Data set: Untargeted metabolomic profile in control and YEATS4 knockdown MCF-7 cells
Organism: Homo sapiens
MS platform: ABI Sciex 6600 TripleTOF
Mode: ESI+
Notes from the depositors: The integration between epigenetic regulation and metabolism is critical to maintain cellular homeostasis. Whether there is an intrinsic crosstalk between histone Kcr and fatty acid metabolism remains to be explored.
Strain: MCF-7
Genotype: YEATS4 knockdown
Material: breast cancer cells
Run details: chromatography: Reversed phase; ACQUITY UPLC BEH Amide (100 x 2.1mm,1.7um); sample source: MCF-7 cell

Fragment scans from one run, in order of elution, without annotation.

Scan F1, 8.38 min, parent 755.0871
mzs: [70.0663, 136.0811, 175.1235, 188.9534, 190.2170, 212.1436, 226.1263, 230.2085, 238.2372, 256.0753, 260.1144, 265.0287, 296.8976, 298.3644, 323.8033, 327.9131, 421.4563, 470.8780, 604.6166, 609.1104, 610.0090, 624.1266, 628.6816, 629.3407, 635.3768, 645.0881, 672.1294, 689.3592]
intensities: [100, 100, 33, 33, 33, 33, 33, 33, 33, 33, 33, 33, 33, 33, 33, 33, 67, 67, 33, 33, 33, 33, 33, 33, 33, 33, 67, 67]

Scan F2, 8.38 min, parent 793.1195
mzs: [70.0663, 71.0698, 86.0997, 162.1500, 168.1495, 191.0300, 197.0693, 204.0951, 258.1282, 265.0081, 295.3136, 366.1453, 388.8498, 389.3654, 450.2675, 453.3084, 550.9694, 556.0778, 562.8524, 564.2569, 565.2521, 605.2768, 606.2972, 606.5706, 606.7437, 610.7312, 695.1274, 706.5380]
intensities: [100, 100, 100, 50, 50, 50, 50, 100, 100, 50, 50, 100, 50, 50, 50, 50, 50, 50, 50, 50, 50, 50, 50, 50, 50, 100, 100, 100]

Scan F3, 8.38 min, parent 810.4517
mzs: [122.0335, 141.8210, 181.0062, 185.0885, 194.1035, 201.0926, 201.8965, 205.1868, 209.8552, 216.1560, 216.8757, 243.1056, 253.2137, 256.0843, 256.3047, 257.9272, 448.2509, 449.7011, 453.6765, 455.5463, 457.0353, 463.7084, 475.2796, 745.4041, 783.7086, 783.8345, 801.8910, 810.4541]
intensities: [67, 67, 33, 33, 33, 33, 33, 33, 33, 33, 33, 33, 33, 33, 33, 33, 67, 33, 33, 33, 33, 33, 33, 67, 67, 67, 67, 100]

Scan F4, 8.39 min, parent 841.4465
mzs: [86.0984, 169.0984, 184.0746, 186.0840, 188.8916, 190.2383, 204.0730, 205.9403, 223.1206, 242.8931, 264.0595, 339.3382, 431.7958, 447.1922, 462.9037, 464.1140, 464.5410, 468.4749, 472.2299, 481.5226, 482.7539, 591.6760, 592.1000, 596.5814, 597.8693, 810.4821, 838.4458, 841.4517]
intensities: [67, 33, 33, 33, 33, 33, 33, 33, 67, 33, 33, 33, 33, 33, 33, 33, 33, 67, 33, 33, 33, 33, 33, 33, 33, 67, 67, 100]

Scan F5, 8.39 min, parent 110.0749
mzs: [42.0331, 54.0357, 56.0511, 66.0358, 69.0455, 81.0474, 82.0564, 83.0626, 93.0469, 110.0712]
intensities: [4, 5, 100, 36, 7, 19, 30, 72, 43, 11]

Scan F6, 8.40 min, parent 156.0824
mzs: [56.0501, 68.0507, 81.0474, 82.0551, 83.0626, 93.0483, 95.0627, 110.0742]
intensities: [9, 4, 8, 18, 65, 36, 9, 100]

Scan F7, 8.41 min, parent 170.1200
mzs: [56.0521, 68.0495, 72.0817, 81.0461, 83.0625, 95.0626, 96.0697, 97.0792, 109.0767, 124.0915]
intensities: [8, 7, 5, 12, 51, 4, 24, 13, 11, 100]

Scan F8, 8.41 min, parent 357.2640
mzs: [60.0847, 70.0664, 72.0840, 81.0499, 83.0638, 84.0852, 96.0710, 97.0792, 101.1095, 109.0781, 124.0884, 125.0703, 127.1250, 128.0760, 129.1086, 135.1190, 138.1828, 141.1040, 142.0907, 143.1564, 152.0753, 169.0986, 171.9265, 179.1299, 207.1180, 229.1650, 242.1623, 357.2666]
intensities: [6, 15, 25, 6, 15, 12, 6, 6, 6, 6, 27, 3, 3, 6, 6, 3, 3, 6, 29, 3, 9, 6, 6, 6, 6, 15, 12, 100]

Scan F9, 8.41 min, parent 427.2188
mzs: [44.0326, 70.0664, 86.0959, 100.0834, 104.1075, 120.9663, 122.0771, 123.0760, 123.8505, 126.0404, 128.0346, 130.0605, 136.0648, 136.9088, 137.0650, 164.0796, 171.1608, 175.0883, 177.0351, 244.0489, 249.0559, 298.0686, 329.0289, 350.0410, 357.2693, 368.0519, 409.1134, 411.0999]
intensities: [9, 28, 19, 19, 19, 9, 38, 9, 9, 9, 9, 9, 47, 9, 38, 9, 28, 9, 19, 100, 19, 19, 28, 28, 28, 47, 19, 19]

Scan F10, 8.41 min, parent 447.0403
mzs: [57.0742, 70.0664, 71.0900, 85.1051, 126.0388, 140.8987, 147.1216, 149.0284, 163.2095, 175.9559, 184.0785, 186.0209, 199.0354, 200.9433, 202.0345, 207.0290, 213.1295, 214.1257, 221.1059, 224.0370, 234.0198, 242.1732, 244.0555, 282.8912, 300.9068, 301.1628, 325.9668, 429.1486]
intensities: [67, 67, 100, 100, 67, 33, 33, 67, 33, 33, 67, 33, 33, 67, 33, 33, 33, 33, 33, 67, 33, 33, 33, 67, 67, 67, 100, 67]

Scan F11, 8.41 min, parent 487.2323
mzs: [61.0306, 84.0839, 85.0299, 100.0763, 128.0744, 136.0829, 140.0210, 142.0940, 144.0827, 145.1018, 146.0853, 148.1119, 158.0850, 163.1197, 164.8546, 166.8745, 169.1022, 205.1225, 223.1145, 241.1224, 271.1404, 289.1588, 307.1604, 325.1756, 367.1789, 426.9881, 469.2147, 487.2358]
intensities: [9, 9, 31, 14, 34, 9, 9, 5, 5, 32, 19, 5, 5, 100, 5, 9, 5, 19, 9, 14, 14, 23, 23, 26, 14, 9, 9, 26]

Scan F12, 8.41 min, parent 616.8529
mzs: [60.0444, 70.0675, 86.1050, 156.0840, 163.1215, 183.0808, 198.2273, 230.2598, 260.1305, 267.1494, 271.1358, 271.2955, 271.7448, 275.9705, 279.8055, 285.0962, 288.9724, 289.1683, 289.7733, 300.1102, 300.7825, 306.0677, 306.8279, 509.8747, 518.7861, 556.8307, 574.8018, 612.5911]
intensities: [67, 67, 67, 67, 67, 100, 33, 33, 33, 33, 33, 33, 33, 33, 33, 33, 33, 33, 33, 33, 33, 33, 33, 67, 67, 67, 67, 67]

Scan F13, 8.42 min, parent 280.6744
mzs: [57.0678, 60.0465, 70.0652, 71.0355, 84.0839, 85.0286, 98.0551, 102.0543, 114.0311, 115.0946, 130.0750, 133.8607, 136.0697, 137.1144, 149.0318, 150.0303, 151.0338, 162.9421, 170.0850, 172.1108, 197.1148, 211.1236, 215.8526, 220.9450, 224.8813, 234.8892, 244.9169, 262.9373]
intensities: [25, 75, 25, 25, 50, 25, 25, 25, 25, 50, 25, 25, 75, 25, 75, 100, 25, 25, 25, 25, 25, 25, 25, 25, 25, 25, 25, 50]

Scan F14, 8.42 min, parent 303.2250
mzs: [46.9517, 56.0606, 57.0721, 60.0258, 85.0817, 93.9900, 106.1088, 108.8625, 111.0050, 112.9501, 133.0766, 141.8964, 142.8203, 149.0267, 151.0390, 153.2022, 156.2017, 158.0867, 175.1292, 176.9453, 182.9705, 200.1214, 212.0476, 240.1152, 249.1136, 257.0727, 280.7914, 284.0554]
intensities: [33, 33, 33, 33, 33, 33, 33, 33, 33, 33, 33, 33, 33, 33, 33, 33, 33, 33, 33, 33, 33, 33, 33, 100, 33, 33, 33, 33]

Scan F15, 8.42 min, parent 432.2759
mzs: [84.0826, 98.0621, 129.1071, 133.0830, 141.1374, 146.1363, 150.0647, 155.0009, 155.9734, 158.1026, 163.8997, 166.8092, 171.1295, 173.9650, 175.1273, 178.0650, 179.0133, 181.1331, 186.8306, 187.1823, 199.9544, 201.9466, 260.1101, 286.1959, 371.2375, 414.2517, 415.2563, 432.2723]
intensities: [8, 8, 15, 8, 4, 4, 4, 4, 4, 8, 4, 4, 4, 4, 19, 4, 4, 4, 8, 4, 4, 4, 8, 11, 8, 8, 15, 100]

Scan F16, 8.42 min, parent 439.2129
mzs: [115.0901, 130.0894, 135.0781, 136.0665, 139.1029, 140.1407, 147.1114, 156.0858, 157.0107, 178.0819, 180.0716, 181.9947, 184.0766, 185.0198, 196.1512, 201.8907, 207.0694, 211.1134, 216.9979, 256.3229, 258.0539, 259.8065, 287.0381, 295.7559, 322.8811, 403.1601, 414.2002, 432.2752]
intensities: [100, 100, 50, 50, 50, 50, 50, 50, 50, 50, 50, 50, 50, 50, 50, 50, 50, 50, 100, 50, 50, 50, 100, 100, 100, 100, 100, 100]

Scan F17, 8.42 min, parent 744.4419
mzs: [70.0664, 86.0972, 136.0665, 178.1832, 179.0603, 183.0922, 204.8669, 229.8996, 232.0889, 238.7887, 239.9520, 242.8604, 245.0709, 246.2802, 258.9644, 260.1169, 261.1151, 262.0584, 386.9182, 398.2454, 400.7398, 404.4196, 413.9257, 508.0168, 604.0469, 616.3884, 622.0363, 709.8671]
intensities: [61, 30, 30, 30, 15, 15, 15, 15, 30, 15, 15, 15, 15, 15, 15, 15, 15, 15, 30, 15, 15, 15, 15, 97, 100, 30, 30, 30]

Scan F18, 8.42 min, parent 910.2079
mzs: [86.0972, 184.0824, 336.8912, 339.7243, 340.2322, 340.6964, 342.1038, 343.8189, 348.0875, 350.1804, 351.0909, 353.1320, 363.7051, 365.9062, 372.3540, 571.5550, 736.9567, 740.5244, 742.8629, 744.2041, 744.4418, 744.5684, 747.1514, 769.4459, 769.5746, 812.0438, 873.5507, 903.5739]
intensities: [50, 50, 25, 25, 25, 25, 25, 25, 25, 25, 25, 25, 25, 25, 25, 50, 25, 25, 25, 25, 50, 25, 25, 50, 100, 50, 50, 50]

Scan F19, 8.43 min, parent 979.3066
mzs: [171.0596, 187.0093, 190.0563, 194.9092, 247.3046, 247.7645, 255.1318, 260.9403, 263.3021, 263.7264, 275.3382, 278.2749, 279.1008, 291.1841, 419.9778, 659.9543, 662.6866, 664.8663, 681.2842, 684.9169, 685.6711, 690.7921, 886.5583, 909.9641, 910.1168, 910.3118, 910.4220, 910.5365]
intensities: [100, 100, 50, 50, 50, 50, 50, 50, 50, 50, 50, 50, 50, 50, 100, 50, 50, 50, 50, 50, 50, 50, 100, 100, 100, 100, 100, 100]

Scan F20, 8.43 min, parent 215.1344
mzs: [70.0709, 82.0689, 98.9798, 101.0175, 105.0314, 134.0866, 136.8756, 138.1528, 138.9701, 140.9269, 142.1675, 143.1596, 144.8798, 146.0834, 146.8692, 148.0535, 148.8600, 151.0871, 152.8872, 154.9464, 155.0548, 155.1703, 157.8833, 158.0882, 158.9021, 159.9722, 161.9137, 168.8991]
intensities: [100, 50, 50, 50, 50, 43, 43, 43, 50, 43, 43, 43, 43, 50, 43, 43, 43, 43, 43, 43, 43, 43, 43, 43, 43, 43, 43, 50]

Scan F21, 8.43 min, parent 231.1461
mzs: [43.0154, 67.0445, 68.0505, 70.0639, 71.0709, 83.0163, 84.0877, 85.0297, 103.8565, 142.9511, 143.0889, 148.9304, 149.9113, 155.0846, 157.1091, 157.8551, 158.8082, 159.1006, 162.1517, 163.0602, 164.8309, 165.0601, 171.0042, 185.1036, 196.9725, 198.8428, 213.9856, 226.0880]
intensities: [50, 50, 50, 50, 50, 50, 50, 50, 50, 50, 50, 50, 43, 43, 43, 43, 43, 43, 50, 43, 43, 43, 50, 50, 100, 50, 50, 50]

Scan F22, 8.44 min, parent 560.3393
mzs: [136.0630, 145.9696, 152.8438, 153.1602, 169.8411, 197.9678, 200.0555, 203.8862, 206.0571, 208.9927, 209.8204, 218.1937, 224.9083, 226.8642, 231.0043, 232.0671, 234.8996, 241.0587, 247.0700, 257.1917, 259.0092, 317.3263, 331.9665, 333.1454, 341.0357, 386.4587, 537.3151, 560.3440]
intensities: [50, 25, 25, 25, 50, 25, 25, 25, 25, 25, 25, 25, 25, 25, 25, 25, 50, 25, 25, 25, 25, 50, 25, 25, 25, 25, 50, 100]

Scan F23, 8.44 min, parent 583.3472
mzs: [70.0686, 151.8533, 154.8274, 178.1360, 182.1688, 184.1030, 186.0781, 195.0933, 205.8454, 211.0252, 218.0215, 220.1161, 230.2637, 231.0449, 233.0422, 261.2101, 265.0445, 270.9803, 277.1082, 292.1772, 307.0687, 389.2486, 405.6974, 454.1192, 458.2916, 461.9453, 486.3017, 583.3502]
intensities: [67, 33, 33, 33, 33, 33, 33, 33, 33, 33, 33, 33, 33, 33, 33, 33, 33, 33, 33, 100, 100, 67, 67, 67, 67, 67, 67, 100]

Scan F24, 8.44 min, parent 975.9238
mzs: [141.0904, 142.1591, 147.1196, 152.8942, 156.8009, 175.8102, 177.7873, 184.0782, 194.1660, 204.0989, 253.7952, 260.7764, 263.7876, 264.7426, 265.2458, 287.2520, 312.3018, 318.0653, 401.9610, 413.2991, 485.9918, 486.5962, 488.7065, 530.2854, 764.4162, 892.8993, 914.8444, 964.4900]
intensities: [50, 50, 50, 50, 50, 50, 50, 50, 50, 100, 50, 50, 50, 50, 50, 50, 50, 50, 50, 50, 50, 50, 50, 100, 100, 100, 100, 100]

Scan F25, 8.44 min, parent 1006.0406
mzs: [197.9164, 201.9503, 208.7733, 211.0804, 212.1823, 212.9220, 218.0588, 219.8285, 237.1363, 256.9709, 262.8959, 270.9016, 271.2233, 293.1149, 297.8303, 317.3413, 321.3949, 323.0852, 324.6659, 344.0060, 346.4082, 372.1826, 734.1311, 826.8389, 877.9202, 976.0863, 976.3541, 1006.0422]
intensities: [6, 6, 6, 6, 6, 6, 6, 6, 6, 6, 6, 6, 6, 6, 6, 6, 6, 6, 6, 6, 6, 6, 12, 6, 12, 12, 18, 100]

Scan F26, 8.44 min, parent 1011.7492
mzs: [186.0781, 193.0572, 204.0929, 205.0759, 207.1479, 208.9764, 212.1107, 236.9156, 255.8660, 258.1257, 259.1337, 264.1529, 270.8369, 275.9537, 343.0683, 474.3391, 493.3372, 526.7509, 640.3027, 642.4240, 829.3260, 991.4744, 1006.0333, 1006.1357, 1006.3319, 1006.5325, 1007.7457, 1007.8973]
intensities: [33, 33, 67, 33, 33, 33, 33, 33, 33, 33, 33, 33, 33, 33, 67, 33, 33, 33, 33, 33, 67, 67, 100, 67, 67, 67, 67, 67]

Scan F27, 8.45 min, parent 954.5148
mzs: [41.9347, 94.9365, 156.8152, 199.8947, 211.9328, 284.8255, 296.0168, 330.0491, 340.8102, 344.1914, 344.8409, 348.0269, 348.8769, 373.7435, 386.2022, 392.9203, 557.3776, 639.5567, 727.6083, 752.7043, 790.6996, 838.9341, 874.3602, 877.7628, 899.0544, 901.8082, 945.2787, 949.6305]
intensities: [100, 100, 100, 100, 100, 100, 100, 100, 100, 52, 52, 52, 52, 100, 100, 100, 100, 100, 100, 100, 100, 100, 100, 100, 100, 100, 100, 100]

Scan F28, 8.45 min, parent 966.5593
mzs: [117.1085, 125.0797, 221.1705, 305.8561, 347.8172, 358.7980, 368.4130, 377.3930, 382.9446, 384.4118, 466.0324, 524.8403, 576.8856, 668.3419, 670.1924, 683.7215, 715.6747, 719.9595, 749.6422, 762.0796, 765.1786, 845.0306, 852.2443, 870.0188, 906.4227, 951.3766, 954.8997, 955.0821]
intensities: [66, 66, 66, 66, 66, 66, 66, 66, 66, 66, 66, 66, 66, 66, 66, 66, 66, 66, 66, 66, 66, 66, 66, 66, 66, 66, 100, 66]

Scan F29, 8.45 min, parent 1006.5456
mzs: [70.0663, 94.1072, 184.0803, 187.9174, 208.9218, 224.7990, 225.9319, 237.8968, 266.0913, 316.1736, 333.2663, 347.7281, 464.9409, 489.0239, 499.9995, 506.9748, 552.8447, 570.9801, 586.6989, 662.1652, 721.3630, 739.9770, 752.7005, 753.3484, 781.9980, 830.9464, 846.6738, 1006.5424]
intensities: [7, 7, 7, 7, 7, 7, 7, 7, 7, 7, 7, 7, 7, 7, 7, 7, 7, 7, 7, 7, 7, 7, 7, 7, 7, 7, 7, 100]

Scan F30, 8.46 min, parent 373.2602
mzs: [56.0510, 58.0648, 60.0813, 67.0549, 70.0687, 84.0826, 88.0774, 100.0777, 113.0636, 123.0634, 128.0759, 130.0941, 157.1039, 158.0937, 183.1205, 215.1468, 218.0071, 228.1830, 244.1717, 245.1565, 278.9104, 314.1826, 343.2482, 373.2628]
intensities: [15, 6, 12, 6, 12, 100, 34, 51, 6, 9, 6, 6, 6, 15, 6, 9, 6, 6, 6, 18, 6, 9, 67, 100]

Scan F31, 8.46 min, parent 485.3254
mzs: [70.0698, 81.0448, 99.9765, 110.0740, 115.0900, 122.0723, 128.1379, 129.1053, 134.9898, 138.8294, 142.0755, 144.1417, 147.8708, 148.1152, 159.9314, 188.9804, 192.0900, 195.8952, 217.2670, 240.0824, 255.0037, 262.9098, 264.0984, 270.1068, 337.0999, 364.9495, 373.2519, 437.1888]
intensities: [67, 67, 67, 67, 67, 67, 33, 33, 33, 33, 33, 33, 33, 33, 33, 33, 33, 33, 33, 33, 33, 33, 33, 33, 67, 67, 100, 67]

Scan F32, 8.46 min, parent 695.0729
mzs: [158.8704, 175.0993, 178.8496, 180.9967, 188.0195, 198.1005, 259.9037, 279.2837, 282.7469, 288.8384, 340.2501, 344.1340, 345.1777, 388.1268, 388.4176, 389.1436, 393.1293, 395.0599, 396.4354, 406.2442, 409.1557, 410.0886, 470.1920, 471.8940, 473.0823, 478.7696, 670.3052, 685.8619]
intensities: [50, 50, 50, 50, 50, 50, 50, 50, 50, 50, 50, 50, 50, 50, 50, 50, 50, 50, 50, 50, 50, 50, 50, 50, 50, 50, 100, 100]

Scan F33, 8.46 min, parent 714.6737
mzs: [70.0651, 72.0852, 86.0997, 102.0627, 186.9804, 198.0649, 231.0301, 232.1380, 233.1626, 235.2682, 237.2989, 239.9801, 243.2261, 245.0685, 248.8317, 257.3002, 257.9475, 259.2697, 260.1099, 261.1127, 261.2489, 373.2003, 410.3676, 415.4909, 415.6628, 442.8194, 602.7071, 661.4349]
intensities: [100, 67, 100, 67, 33, 33, 33, 33, 33, 33, 33, 33, 33, 33, 33, 33, 33, 33, 67, 33, 33, 67, 33, 33, 33, 67, 67, 67]

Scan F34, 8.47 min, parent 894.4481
mzs: [63.0507, 70.0687, 154.0626, 287.2928, 410.3790, 462.1994, 463.2968, 466.0901, 469.1139, 471.8970, 472.2207, 477.7615, 480.0835, 480.2190, 480.4069, 488.2441, 491.2641, 494.5246, 497.0906, 500.9867, 504.1719, 512.7758, 514.1100, 514.6072, 715.0883, 726.6571, 726.8768, 765.0815]
intensities: [100, 100, 100, 100, 100, 50, 50, 50, 50, 50, 50, 50, 50, 50, 50, 100, 50, 50, 50, 50, 50, 50, 50, 50, 100, 100, 100, 100]

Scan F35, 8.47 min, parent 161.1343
mzs: [72.0828, 84.0826]
intensities: [93, 100]

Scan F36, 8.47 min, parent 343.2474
mzs: [58.0680, 62.9514, 70.0651, 72.0828, 84.0852, 97.0002, 98.0342, 100.0805, 102.1238, 104.9278, 109.8485, 112.0988, 117.0507, 131.0287, 136.9350, 139.0066, 142.0236, 144.1063, 145.1033, 154.9482, 158.9076, 169.0418, 172.9450, 174.0446, 183.1205, 240.2479, 288.0889, 343.2456]
intensities: [47, 31, 31, 95, 100, 31, 31, 16, 16, 16, 16, 16, 16, 16, 16, 16, 31, 16, 16, 16, 16, 16, 31, 16, 31, 31, 31, 63]

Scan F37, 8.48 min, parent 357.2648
mzs: [53.9242, 58.0680, 60.0813, 70.0663, 72.0804, 84.0839, 101.1094, 113.0770, 124.0773, 128.0727, 129.1069, 130.0909, 142.0906, 152.0769, 168.0930, 170.0849, 173.1336, 179.1279, 207.1198, 224.1504, 225.1362, 226.1622, 229.1627, 242.1599, 270.1968, 280.1745, 298.1897, 357.2663]
intensities: [1, 1, 3, 17, 19, 25, 5, 1, 8, 1, 3, 2, 22, 4, 3, 6, 3, 3, 3, 3, 2, 2, 21, 10, 3, 2, 4, 100]

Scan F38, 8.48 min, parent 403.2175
mzs: [72.0840, 84.0813, 85.0804, 136.0270, 156.1594, 187.1149, 229.1691, 245.9361, 247.1431, 250.0859, 254.1605, 258.1914, 270.1483, 273.9801, 280.1275, 286.1529, 288.1366, 290.1727, 298.1897, 305.0333, 305.1904, 332.1435, 349.1841, 357.2637, 359.2214, 385.2003, 403.2134]
intensities: [6, 6, 6, 6, 6, 21, 6, 6, 6, 6, 6, 100, 6, 6, 6, 6, 13, 6, 6, 6, 6, 57, 6, 16, 13, 9, 52]

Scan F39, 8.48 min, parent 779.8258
mzs: [72.0840, 84.0478, 86.0997, 102.0585, 187.1111, 193.0320, 229.1265, 233.1755, 252.7286, 253.1108, 258.2027, 260.1167, 263.1240, 271.0268, 275.1025, 279.7395, 280.9914, 283.1203, 403.2162, 429.8006, 430.3456, 444.3052, 505.1854, 556.2335, 603.0521, 636.0642, 679.4031, 681.9073]
intensities: [67, 100, 67, 100, 33, 33, 67, 67, 33, 33, 67, 33, 33, 33, 33, 33, 33, 33, 67, 33, 33, 33, 67, 33, 67, 67, 67, 67]

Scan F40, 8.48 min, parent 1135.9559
mzs: [271.8326, 283.0045, 285.7560, 301.0187, 325.0259, 337.1825, 341.1476, 342.6808, 349.2681, 354.4191, 371.1967, 375.0542, 389.1880, 539.9216, 552.7687, 565.6030, 566.4924, 567.9316, 573.2963, 574.1512, 721.5178, 751.8370, 779.6458, 779.8380, 817.3542, 817.4827, 1019.4827, 1135.9481]
intensities: [40, 20, 20, 20, 20, 20, 20, 20, 20, 20, 20, 20, 20, 20, 20, 20, 20, 20, 20, 20, 40, 40, 60, 40, 40, 40, 40, 100]

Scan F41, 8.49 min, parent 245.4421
mzs: [48.0724, 58.0679, 59.0735, 60.0812, 67.0582, 72.0838, 74.0237, 80.0469, 82.0701, 84.0901, 84.8665, 85.0517, 91.9127, 98.0270, 99.0174, 100.0775, 110.0237, 117.1052, 118.0867, 127.0851, 128.0772, 135.8400, 142.0350, 143.0316, 145.0049, 152.0836, 169.1072, 170.0827]
intensities: [8, 31, 8, 8, 8, 8, 8, 8, 8, 15, 8, 15, 15, 8, 8, 100, 8, 77, 8, 8, 8, 8, 8, 8, 8, 8, 8, 8]

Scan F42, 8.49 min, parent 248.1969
mzs: [42.0348, 58.0668, 60.0867, 83.0495, 84.0889, 85.0841, 86.0709, 95.0720, 98.0994, 100.0775, 101.0838, 102.0838, 117.1083, 118.1065, 119.0937, 120.0957, 122.0612, 124.0974, 129.0748, 136.0645, 137.0646, 144.0824, 161.9028, 163.1480, 170.0534, 200.1586, 246.1825, 248.1976]
intensities: [20, 20, 20, 10, 10, 10, 10, 10, 10, 100, 30, 30, 40, 30, 20, 10, 10, 10, 10, 10, 10, 10, 9, 9, 10, 20, 10, 40]

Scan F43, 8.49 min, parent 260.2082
mzs: [72.0433, 84.0824, 98.9811, 100.0789, 144.1060, 171.1529]
intensities: [5, 90, 22, 100, 72, 10]

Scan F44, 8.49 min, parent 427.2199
mzs: [62.9747, 70.0579, 72.0838, 76.0237, 84.0811, 86.1021, 91.9558, 98.9797, 100.0845, 115.0807, 122.0721, 130.0698, 136.0628, 137.0696, 144.1043, 171.1566, 189.8833, 193.9856, 197.8114, 200.9049, 202.8998, 244.0483, 247.1603, 277.0494, 277.1594, 289.3325, 347.0202, 350.0243]
intensities: [20, 20, 20, 20, 60, 20, 20, 80, 40, 20, 60, 20, 40, 20, 40, 20, 20, 20, 20, 20, 20, 100, 20, 20, 20, 20, 20, 60]

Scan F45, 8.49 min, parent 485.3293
mzs: [110.0723, 122.0736, 126.0290, 148.9182, 164.9155, 191.1520, 210.1481, 229.7903, 244.0439, 267.1395, 305.1701, 306.0251, 308.2689, 310.1792, 341.7416, 343.0627, 362.2315, 363.9642, 367.8595, 369.9677, 393.7948, 427.2309, 434.3306, 455.7494, 468.1212, 469.2469, 476.7658, 485.3285]
intensities: [10, 40, 10, 10, 10, 10, 10, 10, 10, 10, 8, 8, 8, 8, 10, 10, 10, 10, 10, 10, 10, 10, 10, 10, 10, 10, 10, 100]

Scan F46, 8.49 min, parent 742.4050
mzs: [70.0685, 119.8356, 130.0842, 160.0875, 310.1817, 318.2981, 363.9132, 365.1985, 371.2826, 410.5034, 441.2230, 442.1563, 447.5451, 465.7373, 485.3347, 490.2233, 509.7908, 539.2806, 558.9670, 588.6056, 608.1383, 611.8661, 613.1809, 640.3020, 644.9869, 662.2615, 684.4884, 685.6949]
intensities: [50, 50, 50, 50, 50, 100, 50, 50, 50, 50, 50, 43, 50, 50, 50, 50, 50, 50, 50, 50, 50, 50, 50, 50, 50, 50, 50, 50]

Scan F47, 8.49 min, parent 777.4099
mzs: [136.0792, 145.0540, 163.0672, 186.1373, 191.0393, 196.9920, 198.0012, 200.1010, 204.0987, 204.9207, 205.0857, 261.9872, 292.8066, 298.1454, 310.9916, 318.1125, 326.1232, 336.3746, 383.9015, 477.7513, 497.0050, 571.1906, 631.3683, 691.2631, 697.3807, 742.1486, 742.4434, 759.3105]
intensities: [100, 100, 100, 100, 50, 50, 50, 50, 50, 50, 50, 50, 50, 50, 50, 50, 50, 50, 100, 100, 100, 100, 100, 100, 100, 100, 100, 100]

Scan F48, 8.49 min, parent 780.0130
mzs: [61.0096, 70.0673, 72.0815, 84.0837, 86.0956, 104.0599, 106.0520, 129.1067, 145.0557, 163.0619, 229.1346, 236.8159, 260.1162, 296.3258, 373.2077, 374.7269, 444.3132, 596.3708, 602.3816, 603.3651, 619.3561, 620.3568, 636.7330, 678.7316, 679.4091, 681.8106, 681.9464, 725.9360]
intensities: [50, 100, 100, 75, 50, 50, 50, 50, 50, 50, 50, 50, 50, 50, 75, 50, 50, 75, 50, 50, 50, 50, 50, 50, 50, 50, 50, 50]

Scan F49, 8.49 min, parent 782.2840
mzs: [86.0982, 136.0776, 176.9449, 178.1827, 181.0172, 183.1088, 185.2334, 185.8728, 186.1296, 196.1270, 197.0709, 198.1377, 215.1505, 225.1189, 235.2613, 243.7388, 356.0182, 432.2156, 438.3759, 444.9800, 445.1875, 445.2943, 447.1616, 452.1772, 466.1407, 606.6732, 726.8754, 779.9111]
intensities: [100, 100, 50, 50, 50, 50, 50, 50, 100, 50, 50, 50, 50, 50, 50, 50, 50, 50, 50, 50, 50, 50, 50, 50, 100, 100, 100, 100]

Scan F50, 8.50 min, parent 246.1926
mzs: [58.0679, 59.0746, 60.0823, 82.0688, 84.0837, 85.0543, 100.0789, 117.1067, 118.0912, 246.1913]
intensities: [21, 4, 5, 5, 11, 4, 100, 68, 6, 15]

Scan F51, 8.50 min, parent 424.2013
mzs: [58.0668, 60.0823, 82.0726, 84.0850, 85.0297, 100.0803, 117.1052, 118.0912, 142.0920, 169.1054, 201.1659, 246.1891, 253.9831, 363.9803]
intensities: [14, 10, 7, 14, 7, 84, 100, 14, 7, 7, 7, 29, 7, 7]
